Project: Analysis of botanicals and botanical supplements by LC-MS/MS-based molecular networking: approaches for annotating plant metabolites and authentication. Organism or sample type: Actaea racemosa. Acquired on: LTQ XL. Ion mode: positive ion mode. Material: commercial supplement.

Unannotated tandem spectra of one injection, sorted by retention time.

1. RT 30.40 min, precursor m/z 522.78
270.37|0.47
282.15|0.12
284.24|0.06
295.26|0.06
298.48|0.40
299.46|0.16
305.55|0.05
337.35|0.07
347.19|0.05
350.38|0.07
363.03|0.07
408.25|0.04
454.21|0.14
462.28|0.08
465.31|0.14
481.68|0.11
490.33|0.08
491.44|0.08
504.29|0.05
505.41|0.08
513.06|0.18
522.66|1.00

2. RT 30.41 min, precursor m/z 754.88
357.40|0.06
361.51|0.07
372.20|0.09
433.65|0.08
491.18|0.06
516.41|0.17
527.75|0.25
636.70|0.17
651.69|0.09
657.32|0.09
658.76|0.14
685.47|0.13
690.71|0.18
695.85|0.07
697.67|1.00
699.81|0.21
722.19|0.08
723.13|0.43
723.77|0.51
736.88|0.13
737.85|0.41
739.83|0.24

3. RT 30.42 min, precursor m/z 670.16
413.39|0.47
414.31|0.09
493.44|1.00
494.50|0.26
601.08|0.03
637.46|0.09
638.37|0.04

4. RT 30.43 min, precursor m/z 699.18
311.38|0.14
345.47|0.10
372.97|0.10
376.61|0.11
413.45|0.21
414.39|0.38
441.52|0.13
442.58|0.24
443.40|0.17
446.78|0.14
447.44|0.12
481.38|0.10
569.46|0.12
582.30|0.10
624.41|0.10
639.38|0.11
641.99|0.49
662.72|0.10
667.56|0.25
681.68|0.10
683.66|0.16
699.50|1.00

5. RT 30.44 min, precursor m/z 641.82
203.45|0.18
283.40|0.22
371.27|0.36
387.43|0.33
388.24|0.96
406.20|0.51
413.37|0.22
440.41|0.36
501.65|0.40
504.72|0.43
513.86|0.16
539.29|0.19
554.97|0.25
570.67|0.42
573.07|0.30
579.74|0.32
584.40|0.26
609.63|0.87
610.47|0.49
623.77|1.00
624.62|0.29
632.75|0.20

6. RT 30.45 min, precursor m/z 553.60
239.30|0.16
276.13|0.21
297.78|0.18
313.17|1.00
314.27|0.17
343.30|0.20
426.94|0.27
464.94|0.25
485.53|0.38
491.43|0.30
493.49|0.58
494.46|0.23
495.55|0.23
516.02|0.21
518.20|0.25
521.53|0.56
523.64|0.36
535.12|0.38
536.13|0.16
537.62|0.18
544.34|0.25
553.49|0.73

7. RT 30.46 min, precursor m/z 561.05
232.18|0.12
267.39|0.12
318.30|0.14
372.95|0.11
405.93|0.12
409.07|0.11
410.82|0.38
425.04|0.32
473.43|0.14
476.93|0.17
493.09|1.00
497.18|0.27
501.68|0.11
503.21|0.12
528.73|0.17
529.59|0.37
535.13|0.19
543.59|0.36
544.46|0.13
546.27|0.27
551.22|0.26
551.84|0.14

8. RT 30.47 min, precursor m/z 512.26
220.82|0.12
256.28|0.17
302.28|0.11
371.56|0.17
379.25|0.14
381.65|0.16
400.71|0.21
423.40|0.12
427.25|0.21
436.63|0.14
443.75|0.26
449.34|0.13
451.45|0.16
455.56|0.17
476.72|0.14
479.47|1.00
480.45|0.29
489.69|0.21
493.33|0.13
494.38|0.41
495.50|0.92
512.54|0.17

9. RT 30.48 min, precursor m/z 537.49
281.34|1.00
282.42|0.38
299.30|0.16
369.26|0.04
469.35|0.06
519.52|0.06

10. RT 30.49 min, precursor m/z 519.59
281.07|1.00
294.41|0.05
298.69|0.12
341.09|0.03
383.04|0.03
390.63|0.03
415.19|0.03
426.37|0.03
451.12|0.10
459.15|0.05
470.10|0.04
487.53|0.13
491.65|0.04
501.49|0.10
502.50|0.05
503.13|0.47
509.44|0.04
510.50|0.03
519.50|0.04

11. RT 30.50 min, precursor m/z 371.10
235.18|0.04
266.70|0.04
268.28|0.28
283.13|0.05
302.15|0.16
329.36|0.03
338.28|0.10
339.26|0.13
352.55|0.04
353.38|0.04
355.13|1.00

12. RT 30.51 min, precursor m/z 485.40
297.30|0.33
308.32|0.29
322.21|0.26
329.24|0.39
330.30|0.74
339.35|0.19
344.32|0.37
345.13|0.38
347.34|0.22
353.35|0.44
387.37|0.22
397.60|0.21
427.54|0.32
436.33|0.21
441.48|0.36
444.28|0.41
452.69|0.78
453.37|1.00
455.24|0.37
466.67|0.30
467.54|0.56
475.90|0.19

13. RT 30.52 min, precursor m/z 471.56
134.98|0.26
166.98|0.26
199.21|0.39
203.05|0.22
219.16|0.79
236.95|0.22
269.29|0.31
311.19|0.25
325.27|0.89
329.18|0.21
330.23|0.25
331.22|0.49
386.26|0.24
387.36|0.78
403.00|0.55
404.85|1.00
413.50|0.32
425.99|0.39
439.40|0.74
453.48|0.99
462.05|0.26
471.38|0.39

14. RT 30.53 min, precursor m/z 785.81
279.33|0.13
530.57|0.13
531.70|0.11
532.54|0.17
648.89|0.18
685.10|0.15
695.80|0.14
717.11|0.19
724.82|0.15
725.79|1.00
726.86|0.64
727.85|0.73
728.59|0.12
738.98|0.11
749.93|0.11
752.85|0.11
753.79|0.31
757.42|0.11
763.37|0.12
767.18|0.13
767.86|0.58
785.69|0.75

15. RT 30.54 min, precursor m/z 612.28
278.11|0.15
283.32|0.12
284.36|0.14
310.55|0.18
311.48|0.13
313.25|0.10
331.49|0.12
407.60|0.12
491.46|0.13
495.46|0.27
507.27|0.19
523.36|0.12
525.29|0.18
544.77|0.31
552.95|0.36
569.65|0.12
575.85|0.12
580.53|0.32
581.39|0.35
582.62|0.33
593.63|0.17
612.30|1.00

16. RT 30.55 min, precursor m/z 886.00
346.32|0.14
713.81|0.29
748.66|0.14
750.01|0.13
775.17|0.16
797.79|0.18
801.64|0.40
809.07|0.23
811.66|0.29
823.91|0.14
825.07|0.20
825.96|1.00
826.82|0.81
827.93|0.26
840.06|0.16
840.87|0.13
841.86|0.16
852.92|0.15
856.03|0.16
867.19|0.20
867.90|0.82
868.57|0.14

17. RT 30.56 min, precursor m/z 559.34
313.40|0.39
319.46|0.28
423.01|0.79
428.10|0.27
440.48|0.25
485.61|0.42
491.11|1.00
499.15|0.75
499.82|0.55
501.77|0.25
508.66|0.24
523.04|0.47
523.67|0.26
526.66|0.85
527.61|0.57
529.80|0.36
531.07|0.38
537.40|0.30
541.58|1.00
549.79|0.63
550.43|0.40
559.55|0.42

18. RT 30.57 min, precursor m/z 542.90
210.18|0.10
256.31|0.20
309.93|0.32
311.49|0.13
362.90|0.15
381.29|0.40
393.50|0.12
406.84|0.36
415.43|0.17
427.65|0.19
454.24|0.12
458.77|0.22
468.51|0.49
475.02|0.84
483.19|0.19
485.50|0.51
498.02|0.18
499.38|0.14
502.07|0.11
511.13|0.30
525.04|1.00
526.62|0.21

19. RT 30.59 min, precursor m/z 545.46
192.96|0.28
209.00|0.46
236.84|0.21
243.22|0.17
264.56|0.21
285.37|0.24
320.46|0.20
365.40|0.18
381.15|0.24
399.24|0.48
409.05|0.47
433.22|0.21
439.67|0.24
471.85|0.30
482.48|0.30
485.39|0.18
503.41|0.34
513.39|0.23
514.35|0.18
515.66|0.27
527.46|0.78
545.57|1.00

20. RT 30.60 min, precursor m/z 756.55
447.37|0.04
499.82|0.02
582.31|0.02
612.31|0.04
620.79|0.02
640.25|0.02
641.96|0.04
661.76|0.02
697.13|0.04
697.74|0.12
698.80|0.11
699.81|0.04
700.87|0.02
709.50|0.05
713.80|0.04
719.00|0.03
723.63|0.04
726.14|0.03
732.40|0.02
737.82|0.03
738.72|0.03
756.78|1.00

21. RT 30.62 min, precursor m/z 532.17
267.05|0.19
275.39|0.20
287.38|0.28
309.25|0.21
345.17|0.25
371.32|0.21
387.44|0.19
430.80|0.22
447.56|0.18
463.11|0.29
464.33|0.31
471.04|0.22
473.69|0.37
496.56|0.20
499.51|1.00
500.46|0.30
513.43|0.43
514.64|0.59
515.67|0.66
517.98|0.26
522.53|0.25
523.57|0.20

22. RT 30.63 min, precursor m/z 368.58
230.05|0.06
232.49|0.08
246.37|0.08
265.24|0.04
266.56|0.04
267.27|0.03
275.19|0.04
281.30|0.06
297.45|0.04
300.12|0.05
301.28|0.57
307.34|0.03
311.15|0.08
324.47|0.10
327.37|0.10
336.30|0.13
337.27|1.00
340.45|0.04
351.16|0.07
352.50|0.04
354.31|0.03
368.50|0.87

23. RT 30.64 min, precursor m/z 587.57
193.12|0.10
232.19|0.10
276.35|0.10
283.42|0.18
284.49|0.09
313.43|0.12
411.28|0.17
433.45|0.16
451.17|0.22
455.46|0.15
470.39|0.10
471.44|0.19
516.57|0.10
529.56|0.31
535.28|0.24
555.53|1.00
556.78|0.19
557.53|0.30
568.68|0.11
569.73|0.38
576.16|0.10
578.34|0.29

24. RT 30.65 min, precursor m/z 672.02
283.37|0.09
303.64|0.24
429.28|0.11
466.62|0.09
493.79|0.11
497.23|0.11
515.58|0.12
571.73|0.11
603.05|0.23
610.72|0.11
611.97|0.11
613.04|0.13
613.71|0.24
614.65|0.11
628.75|0.10
639.57|1.00
640.67|0.17
642.30|0.16
653.69|0.39
654.89|0.16
656.43|0.16
657.55|0.19

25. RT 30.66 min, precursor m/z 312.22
142.91|0.17
149.12|0.20
176.09|0.18
181.10|0.16
186.16|0.16
208.14|0.31
223.12|0.16
224.07|0.47
226.22|0.30
236.10|0.22
237.31|0.22
242.20|0.17
253.19|0.39
254.11|0.20
266.27|0.34
269.24|0.27
278.79|0.74
280.13|1.00
283.19|0.43
285.08|0.23
294.23|0.40
312.47|0.53

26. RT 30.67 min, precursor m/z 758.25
249.03|0.14
265.04|0.10
267.12|0.07
281.02|1.00
298.76|0.09
325.05|0.09
327.13|0.06
341.08|0.28
355.13|0.08
415.13|0.10
429.08|0.27
503.12|0.24
699.72|0.04
758.31|0.04

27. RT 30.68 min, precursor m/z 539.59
281.32|0.70
282.35|1.00
283.27|0.28
299.24|0.15
300.29|0.15
520.55|0.06
539.32|0.05

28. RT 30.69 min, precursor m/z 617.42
178.90|0.48
179.93|0.25
181.03|0.09
194.95|0.10
195.93|0.13
262.84|0.15
263.95|0.13
280.23|0.08
281.20|0.07
363.20|0.11
364.28|0.46
365.43|0.32
367.63|0.07
437.36|0.07
531.81|0.07
532.48|1.00
533.58|0.29
558.75|0.07
584.38|0.06
585.60|0.09
598.79|0.18
599.83|0.11

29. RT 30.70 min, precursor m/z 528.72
258.99|0.07
277.06|0.14
283.33|1.00
293.13|0.08
325.68|0.06
397.44|0.10
445.46|0.07
460.23|0.13
461.12|0.32
469.37|0.12
471.39|0.07
483.88|0.13
492.54|0.07
494.52|0.09
495.32|0.15
497.36|0.26
501.55|0.16
510.35|0.24
511.43|0.32
512.46|0.17
513.64|0.11
528.73|0.23

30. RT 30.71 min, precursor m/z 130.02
56.98|0.11
73.92|0.47
97.89|0.08
99.81|1.00
101.81|0.11
130.04|0.38

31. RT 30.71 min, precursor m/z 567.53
166.99|0.55
199.07|1.00
281.25|0.60
282.28|0.68
283.20|0.16
293.29|0.11
309.32|0.40
310.32|0.73
311.45|0.22
327.60|0.22
328.40|0.33
370.64|0.14
430.76|0.85
498.97|0.12
507.54|0.13
517.23|0.14
534.55|0.15
536.71|0.10
548.45|0.23
549.49|0.18
558.07|0.20
567.22|0.77

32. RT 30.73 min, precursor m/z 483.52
171.00|0.13
212.28|0.14
271.47|0.11
283.17|0.13
285.30|0.10
329.22|1.00
330.26|0.15
339.65|0.19
343.22|0.86
344.25|0.21
351.33|0.13
381.31|0.13
415.11|0.35
425.40|0.19
450.46|0.32
451.47|0.60
453.48|0.25
461.71|0.11
464.88|0.23
465.74|0.19
466.56|0.26
483.30|0.15

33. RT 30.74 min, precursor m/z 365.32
148.92|0.04
179.21|0.04
185.08|0.48
203.01|1.00
204.16|0.04
207.08|0.04
225.06|0.04
262.22|0.48
277.11|0.03
281.14|0.03
291.21|0.15
296.97|0.04
305.14|0.32
306.57|0.13
307.28|0.65
321.00|0.05
332.68|0.04
333.30|0.32
335.34|0.04
347.16|0.34
348.07|0.05
362.86|0.03

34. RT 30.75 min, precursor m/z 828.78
378.57|0.11
513.41|0.08
555.94|0.08
571.60|0.09
628.53|0.08
658.53|0.08
692.79|0.14
712.09|0.12
713.10|0.11
725.89|0.12
740.90|0.11
753.88|0.12
760.86|0.17
766.58|0.08
767.88|0.62
768.95|0.44
769.98|1.00
770.92|0.62
795.67|0.24
796.72|0.23
809.97|0.42
810.95|0.25

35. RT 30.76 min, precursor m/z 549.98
197.10|0.10
277.28|0.19
294.47|0.07
295.42|0.10
296.51|0.12
298.43|1.00
304.24|0.12
305.15|0.11
409.21|0.13
413.19|0.13
429.14|0.17
481.18|0.80
482.22|0.34
483.15|0.19
489.42|0.16
493.38|0.13
503.51|0.13
507.69|0.10
512.92|0.08
517.54|0.33
531.54|0.22
540.14|0.08

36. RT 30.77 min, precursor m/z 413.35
170.92|0.08
189.01|0.10
201.18|0.03
301.12|1.00
302.23|0.09
311.18|0.03
325.20|0.03
329.16|0.05
338.13|0.05
345.16|0.15
353.45|0.05
355.23|0.05
377.14|0.03
380.25|0.11
381.28|0.18
394.37|0.06
395.17|0.05

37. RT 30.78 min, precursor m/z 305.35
90.96|0.09
135.01|0.04
149.08|0.06
164.89|0.05
175.13|0.06
191.13|0.06
193.11|0.04
212.24|1.00
213.22|0.28
232.09|0.06
236.86|0.11
245.03|0.05
247.31|0.09
261.02|0.22
262.11|0.04
270.76|0.14
273.04|0.42
274.32|0.04
276.44|0.04
286.99|0.24
290.97|0.05
305.08|0.70

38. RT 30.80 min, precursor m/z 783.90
447.44|0.10
514.84|0.11
531.64|0.30
532.53|0.18
599.88|0.14
647.33|0.23
699.76|0.14
700.70|0.11
715.04|0.13
723.83|0.28
725.65|1.00
726.83|0.42
737.50|0.22
741.04|0.25
746.78|0.12
751.69|0.30
765.14|0.13
765.92|0.55
766.87|0.37
767.86|0.14
776.55|0.12
783.59|0.37

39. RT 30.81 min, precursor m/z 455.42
170.98|0.14
188.78|0.04
283.07|0.03
315.24|0.87
318.82|0.04
323.07|0.04
329.24|1.00
352.15|0.03
355.05|0.05
387.11|0.15
397.19|0.05
422.78|0.04
423.48|0.13
436.31|0.06
437.47|0.04

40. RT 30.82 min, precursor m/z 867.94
569.69|0.11
583.46|0.24
655.63|0.06
706.99|0.07
730.93|0.16
737.57|0.08
767.81|0.17
768.93|0.17
799.03|0.16
807.94|0.24
808.90|0.11
809.92|1.00
810.90|0.35
819.87|0.06
821.18|0.08
821.99|0.09
823.68|0.18
833.78|0.13
836.10|0.12
849.77|0.57
850.87|0.15
859.20|0.09

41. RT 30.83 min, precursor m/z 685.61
281.65|0.17
375.26|0.15
406.20|0.21
407.36|0.13
413.06|0.16
430.48|0.12
481.25|0.14
503.47|0.24
509.33|0.16
549.44|0.21
615.26|0.20
617.02|0.86
621.51|0.36
625.64|0.81
627.57|0.14
653.55|0.49
654.37|0.41
666.84|0.16
675.30|0.35
676.31|0.27
677.11|0.23
685.73|1.00

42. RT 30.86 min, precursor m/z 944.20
472.38|0.42
615.36|0.16
645.67|0.23
659.66|0.16
683.89|0.18
739.66|0.14
769.98|0.16
823.91|0.26
827.66|0.33
843.39|0.15
853.94|0.15
869.76|0.24
875.65|0.22
881.89|0.30
883.87|1.00
885.09|0.17
886.23|0.36
907.80|0.16
911.59|0.53
912.45|0.24
925.88|0.65
937.56|0.16

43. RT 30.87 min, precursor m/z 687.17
312.22|0.16
383.62|0.24
421.53|0.18
422.43|0.21
431.11|0.17
533.37|0.32
539.83|0.18
546.19|0.19
599.72|0.37
611.70|0.26
618.90|0.71
627.32|0.22
628.61|0.18
629.67|0.52
654.39|0.36
655.56|0.61
658.91|0.21
668.56|0.28
669.64|1.00
677.51|0.16
678.45|0.17
683.37|0.17

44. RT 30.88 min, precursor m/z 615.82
176.87|0.09
178.95|0.65
179.94|0.09
193.00|0.08
194.99|0.16
263.02|0.06
279.17|0.31
280.22|0.06
363.24|0.63
364.38|0.13
448.39|0.04
478.76|0.04
488.82|0.05
523.56|0.06
529.60|0.06
531.57|1.00
532.62|0.33
546.79|0.10
583.66|0.09
597.65|0.10
606.85|0.05
615.66|0.07

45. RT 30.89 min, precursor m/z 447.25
140.67|0.17
149.00|0.14
166.91|0.05
195.22|0.08
217.13|0.04
242.81|0.06
279.02|0.14
288.26|0.06
288.93|0.11
307.09|0.09
311.01|0.09
359.43|0.04
363.30|1.00
378.60|0.25
379.21|0.34
388.95|0.05
414.43|0.04
415.43|0.14
419.59|0.04
428.43|0.07
429.42|0.19
431.01|0.10

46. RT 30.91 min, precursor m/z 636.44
227.31|0.32
251.46|0.47
307.75|0.54
357.25|0.56
367.22|0.44
423.26|0.30
491.29|0.69
516.11|0.39
528.59|0.40
529.61|0.29
561.79|0.32
568.14|0.44
575.42|0.36
582.82|0.47
587.50|0.41
589.14|0.35
592.52|0.29
603.81|0.47
605.67|0.43
612.67|0.36
617.77|1.00
619.59|0.33

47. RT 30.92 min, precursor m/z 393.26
215.02|0.03
229.55|0.06
256.93|0.06
263.19|0.07
273.18|0.05
281.17|0.05
290.32|0.23
305.31|0.12
309.25|0.13
325.01|0.14
331.39|0.12
333.24|0.11
335.36|0.49
349.26|0.08
350.43|0.05
352.01|0.04
360.46|0.08
361.39|0.23
375.11|0.11
376.51|0.06
384.53|0.07
393.19|1.00

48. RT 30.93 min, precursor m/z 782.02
269.23|0.22
449.61|0.28
497.42|0.14
499.67|0.17
521.42|0.17
525.32|0.34
563.68|0.58
640.52|0.13
645.00|0.22
645.93|0.13
658.41|0.18
663.91|0.12
712.85|0.20
719.04|0.16
721.79|0.12
723.61|0.18
724.55|0.17
725.22|0.17
749.63|0.28
763.97|0.52
764.96|0.35
781.81|1.00

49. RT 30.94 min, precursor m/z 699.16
206.93|0.40
221.13|1.00
238.74|0.09
249.08|0.09
281.06|0.32
282.02|0.14
295.05|0.83
369.00|0.81
370.32|0.15
427.31|0.12
442.98|0.11
563.03|0.17
572.99|0.10
631.02|0.17
639.37|0.12
641.50|0.20
643.57|0.11
666.70|0.19
667.78|0.18
680.68|0.44
689.79|0.12
699.52|0.54

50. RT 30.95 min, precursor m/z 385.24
172.75|0.08
245.24|0.14
248.87|0.20
253.13|0.09
272.14|0.10
273.05|0.24
283.34|0.08
295.21|0.22
296.45|0.18
310.28|0.16
311.14|0.08
317.08|0.54
323.05|0.30
324.41|0.69
325.20|0.24
327.09|0.20
349.30|0.09
352.56|0.30
353.27|1.00
354.80|0.09
367.30|0.62
368.43|0.13

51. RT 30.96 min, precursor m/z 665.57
296.07|0.70
319.24|0.19
337.31|0.20
489.57|0.24
491.43|0.19
507.28|0.19
528.98|0.23
529.67|0.20
532.45|0.19
549.35|0.22
552.20|0.29
596.74|0.34
597.44|0.23
608.59|0.86
627.60|0.24
632.71|0.50
633.63|0.37
635.51|0.27
647.49|1.00
648.11|0.25
648.96|0.35
665.56|0.41

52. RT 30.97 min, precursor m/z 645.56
287.07|0.16
357.29|0.20
362.76|0.23
407.55|0.33
435.60|0.21
437.45|0.24
509.35|0.21
545.57|0.19
571.75|0.23
576.74|0.67
577.41|0.18
583.63|0.17
585.91|0.22
595.79|0.22
608.67|0.17
609.84|0.17
612.70|0.16
613.75|0.40
614.64|0.20
627.29|1.00
637.78|0.24
645.88|0.41

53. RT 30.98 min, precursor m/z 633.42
294.59|0.04
326.29|0.71
327.43|0.05
354.39|1.00
355.44|0.16
397.30|0.05
497.02|0.04
513.57|0.04
565.00|0.07
566.59|0.03
588.61|0.03
601.70|0.05
617.10|0.03
633.44|0.04

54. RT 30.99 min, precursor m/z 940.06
686.61|0.15
711.83|0.18
784.72|0.36
809.87|0.11
811.97|0.17
823.91|0.13
838.14|0.12
852.09|0.17
877.84|0.27
879.11|0.17
879.79|0.66
880.84|0.18
882.18|1.00
883.13|0.15
892.23|0.13
894.05|0.23
906.56|0.11
912.41|0.12
916.78|0.11
921.29|0.14
922.08|0.81
923.01|0.49

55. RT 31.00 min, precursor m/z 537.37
281.31|1.00
282.31|0.41
299.32|0.19
369.41|0.06
391.43|0.03
449.08|0.03
469.38|0.41
504.69|0.03
505.42|0.04
507.64|0.04
518.46|0.03
519.54|0.13

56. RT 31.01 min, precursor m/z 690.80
283.34|0.10
311.43|0.10
384.38|1.00
385.39|0.12
406.31|0.13
407.44|0.05
412.43|0.75
413.44|0.25
434.43|0.18
435.42|0.08
655.70|0.04
657.58|0.03
661.18|0.03
671.89|0.04
672.97|0.04
673.69|0.03
690.50|0.03

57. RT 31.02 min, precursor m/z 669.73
283.29|0.24
294.58|0.19
311.22|0.67
327.05|0.17
384.41|0.62
385.51|0.55
397.57|0.19
412.45|0.83
413.51|0.58
465.12|0.23
493.54|0.21
523.43|0.15
532.90|0.13
570.18|0.19
601.08|1.00
612.74|0.11
617.95|0.13
635.27|0.11
637.62|0.31
638.59|0.36
641.17|0.13
669.67|0.49

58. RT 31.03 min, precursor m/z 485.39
255.18|0.12
287.27|0.10
297.38|0.09
329.31|1.00
330.28|0.26
342.93|0.11
344.50|0.13
345.35|0.31
347.59|0.28
381.27|0.11
417.01|0.20
425.52|0.29
427.27|0.51
434.64|0.12
439.30|0.30
449.16|0.10
452.67|0.13
453.44|0.56
466.54|0.10
467.31|0.32
475.10|0.12
485.64|0.17

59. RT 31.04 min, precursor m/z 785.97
529.71|0.04
532.45|0.03
533.37|0.02
612.58|0.02
613.77|0.03
629.72|0.02
649.15|0.03
659.42|0.03
670.91|0.02
697.92|0.04
700.13|0.02
712.10|0.04
724.03|0.02
725.79|0.25
726.82|0.06
727.83|0.13
728.77|0.04
753.93|0.05
754.72|0.03
767.75|0.10
774.90|0.02
785.69|1.00

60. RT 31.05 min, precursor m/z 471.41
170.94|0.08
172.02|0.04
188.85|0.03
219.08|0.04
329.27|0.62
330.19|1.00
331.31|0.11
387.31|0.06
405.02|0.04
439.35|0.03

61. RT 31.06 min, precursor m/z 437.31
301.27|0.43
310.50|0.04
362.97|0.03
369.14|1.00
377.33|0.08
379.06|0.05
393.18|0.03
405.40|0.34
419.42|0.09
437.29|0.55

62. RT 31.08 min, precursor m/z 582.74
308.58|0.11
309.31|0.17
347.58|0.12
364.12|0.18
369.39|0.19
379.05|0.41
391.04|0.16
445.98|0.25
446.90|1.00
454.94|0.10
462.41|0.13
488.90|0.12
496.76|0.22
501.51|0.16
505.10|0.10
514.85|0.18
523.48|0.11
545.64|0.16
550.53|0.27
552.71|0.20
565.44|0.40
570.54|0.25

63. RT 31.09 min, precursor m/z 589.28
213.25|0.13
243.12|0.13
255.27|0.29
269.49|0.13
283.42|0.28
342.51|0.13
385.53|0.24
413.28|0.16
415.54|0.19
440.10|0.20
450.72|0.36
453.06|0.68
521.00|0.59
529.16|0.15
540.82|0.13
553.74|0.13
557.07|0.37
566.72|0.18
570.29|0.32
571.40|1.00
573.77|0.14
589.63|0.45
